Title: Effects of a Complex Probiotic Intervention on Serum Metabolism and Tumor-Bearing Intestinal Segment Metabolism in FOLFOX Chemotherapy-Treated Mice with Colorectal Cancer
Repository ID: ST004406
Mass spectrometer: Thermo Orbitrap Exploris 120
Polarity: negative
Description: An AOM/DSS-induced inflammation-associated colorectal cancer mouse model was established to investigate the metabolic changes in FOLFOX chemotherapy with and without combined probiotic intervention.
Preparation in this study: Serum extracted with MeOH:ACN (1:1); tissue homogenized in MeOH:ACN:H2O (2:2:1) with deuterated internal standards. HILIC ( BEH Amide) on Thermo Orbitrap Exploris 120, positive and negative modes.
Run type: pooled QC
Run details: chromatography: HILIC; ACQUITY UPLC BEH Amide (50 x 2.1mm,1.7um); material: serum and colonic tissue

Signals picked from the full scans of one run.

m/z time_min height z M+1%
608.730 0.10 2.2e4 - -
821.675 0.10 2.0e4 - -
435.843 0.11 2.3e4 - -
736.700 0.13 2.3e4 - -
528.836 0.14 2.0e4 - -
392.850 0.17 2.2e4 - -
248.972 0.19 2.3e5 - -
365.032 0.22 1.7e6 - -
368.973 0.22 1.4e6 - -
351.017 0.22 1.2e6 - -
353.213 0.24 1.7e6 - -
646.129 0.26 1.7e6 - -
573.107 0.26 1.3e6 - -
1116.257 0.27 1.8e6 1 107
116.928 0.28 1.7e6 - -
199.170 0.31 1.9e6 - -
161.045 0.32 6.3e5 - -
1014.802 0.33 1.4e6 - -
363.250 0.35 1.9e6 - -
1113.824 0.35 1.5e6 - -
1085.793 0.35 1.4e6 - -
1087.810 0.35 1.2e6 - -
423.219 0.35 7.4e5 - -
1089.826 0.36 1.7e6 1 87
296.267 0.36 1.4e6 - -
281.279 0.37 1.5e6 - -
597.427 0.37 1.5e6 - -
70.312 0.37 1.4e6 - -
634.489 0.38 1.1e6 - -
507.440 0.39 1.6e6 - -
579.438 0.39 7.9e5 - -
133.991 0.40 1.9e6 - -
215.001 0.40 1.3e6 - -
618.476 0.40 9.6e5 - -
881.513 0.42 1.4e6 - -
73.029 0.42 1.1e6 - -
415.177 0.42 7.9e5 - -
499.377 0.42 5.9e5 - -
222.991 0.43 1.7e6 - -
501.393 0.43 1.3e6 - -
309.206 0.43 1.3e6 - -
503.409 0.43 8.2e5 - -
291.195 0.43 6.8e5 - -
268.030 0.43 6.4e5 - -
255.196 0.43 4.5e5 - -
449.149 0.44 1.4e6 - -
211.058 0.44 1.2e6 - -
914.644 0.44 1.2e6 - -
247.082 0.44 1.1e6 - -
263.164 0.44 8.1e5 - -
477.393 0.44 7.2e5 - -
173.008 0.44 6.4e5 - -
257.211 0.44 6.3e5 - -
449.362 0.44 4.8e5 - -
219.174 0.44 4.2e5 - -
311.221 0.45 1.7e6 - -
793.541 0.45 1.7e6 - -
279.159 0.45 1.5e6 - -
233.117 0.45 1.5e6 - -
795.558 0.45 1.4e6 - -
221.081 0.45 1.3e6 - -
555.439 0.45 1.2e6 - -
819.551 0.45 1.1e6 - -
763.556 0.45 1.0e6 - -
155.001 0.45 9.7e5 - -
164.035 0.45 9.3e5 - -
447.346 0.45 8.8e5 - -
818.549 0.45 7.8e5 - -
475.378 0.45 6.4e5 - -
445.331 0.45 5.2e5 - -
870.677 0.45 4.5e5 - -
813.514 0.45 3.9e5 - -
331.190 0.46 1.5e6 - -
769.543 0.46 1.1e6 - -
767.529 0.46 1.1e6 - -
763.595 0.46 9.8e5 - -
872.690 0.46 7.7e5 - -
765.508 0.46 6.2e5 - -
865.639 0.46 6.0e5 - -
155.107 0.46 6.0e5 - -
76.970 0.46 4.4e5 - -
347.185 0.46 4.1e5 - -
577.373 0.46 3.1e5 - -
155.061 0.46 2.4e5 - -
838.479 0.47 1.8e6 1 34
160.842 0.47 1.5e6 - -
242.048 0.47 1.3e6 - -
836.477 0.47 1.2e6 1 40
286.958 0.47 1.2e6 - -
284.960 0.47 1.2e6 - -
180.826 0.47 1.1e6 - -
178.843 0.47 1.1e6 - -
429.299 0.47 1.0e6 - -
198.798 0.47 9.7e5 3 27
158.844 0.47 9.0e5 - -
725.555 0.47 7.7e5 - -
904.614 0.47 7.2e5 1 49
162.840 0.47 6.4e5 - -
868.521 0.47 6.4e5 1 42
284.053 0.47 6.1e5 - -
961.623 0.47 4.7e5 1 52
200.796 0.47 4.5e5 - -
145.014 0.47 4.4e5 - -
419.315 0.47 3.6e5 - -
455.315 0.48 1.9e6 1 33
866.506 0.48 1.9e6 1 54
864.508 0.48 1.6e6 1 47
129.092 0.48 1.1e6 - -
184.822 0.48 1.0e6 - -
840.491 0.48 9.7e5 1 40
987.640 0.48 8.7e5 1 65
180.841 0.48 8.3e5 - -
142.917 0.48 8.2e5 - -
174.055 0.48 7.3e5 - -
78.922 0.48 7.2e5 - -
890.507 0.48 7.1e5 1 49
78.921 0.48 7.1e5 - -
233.931 0.48 6.8e5 - -
140.919 0.48 6.7e5 - -
959.608 0.48 6.6e5 1 65
862.481 0.48 6.0e5 - -
529.424 0.48 5.9e5 - -
224.032 0.48 4.6e5 - -
1011.640 0.48 4.1e5 - -
697.523 0.48 4.1e5 - -
197.042 0.48 3.7e5 - -
163.896 0.48 2.6e5 - -
1007.609 0.48 2.2e5 - -
243.043 0.49 1.1e6 - -
271.976 0.49 9.7e5 - -
273.974 0.49 9.1e5 - -
256.965 0.49 8.3e5 - -
792.574 0.49 6.2e5 - -
888.507 0.49 5.5e5 1 61
140.986 0.49 5.2e5 - -
281.175 0.49 5.1e5 - -
884.478 0.49 4.9e5 1 51
860.478 0.49 4.4e5 1 49
764.596 0.49 4.2e5 - -
208.064 0.49 4.1e5 - -
141.091 0.49 3.6e5 - -
898.538 0.49 3.2e5 - -
210.007 0.50 1.1e6 - -
445.140 0.50 9.9e5 - -
363.216 0.50 9.8e5 - -
443.142 0.50 8.6e5 - -
869.672 0.50 8.6e5 - -
258.963 0.50 7.8e5 - -
154.947 0.50 7.7e5 - -
846.577 0.50 6.1e5 - -
151.947 0.50 5.7e5 - -
900.632 0.50 5.2e5 - -
874.612 0.50 3.5e5 - -
843.656 0.50 3.5e5 - -
222.764 0.50 2.8e5 - -
451.378 0.50 2.3e5 - -
871.688 0.51 1.5e6 - -
189.003 0.51 1.0e6 - -
496.272 0.51 8.8e5 1 28
125.035 0.51 8.4e5 - -
207.050 0.51 7.6e5 - -
473.362 0.51 7.5e5 - -
161.008 0.51 4.2e5 - -
178.050 0.51 2.7e5 - -
429.284 0.51 2.1e5 - -
235.973 0.51 2.0e5 - -
241.143 0.51 2.0e5 - -
217.002 0.53 9.6e5 - -
789.610 0.53 7.5e5 1 49
172.957 0.53 6.5e5 - -
531.298 0.53 6.0e5 - -
169.849 0.53 3.4e5 - -
787.594 0.53 3.1e5 - -
902.545 0.53 3.0e5 - -
904.642 0.54 1.9e6 1 63
164.035 0.54 1.1e6 - -
156.990 0.54 5.7e5 - -
912.509 0.54 5.1e5 1 67
295.154 0.54 4.5e5 - -
227.164 0.54 3.9e5 - -
201.025 0.54 2.7e5 - -
912.572 0.55 1.9e6 - -
880.643 0.55 1.5e6 - -
918.621 0.55 1.5e6 - -
147.029 0.55 1.1e6 - -
874.593 0.55 1.0e6 1 60
180.033 0.55 1.0e6 - -
106.041 0.55 7.9e5 - -
211.071 0.55 7.5e5 - -
196.010 0.55 7.1e5 - -
974.601 0.55 6.7e5 - -
109.040 0.55 6.6e5 - -
147.066 0.55 3.6e5 - -
95.025 0.55 2.1e5 - -
850.594 0.56 1.9e6 1 66
99.290 0.56 1.7e6 - -
882.613 0.56 1.3e6 1 66
255.087 0.56 1.1e6 2 25
327.107 0.56 8.5e5 - -
201.112 0.56 6.1e5 - -
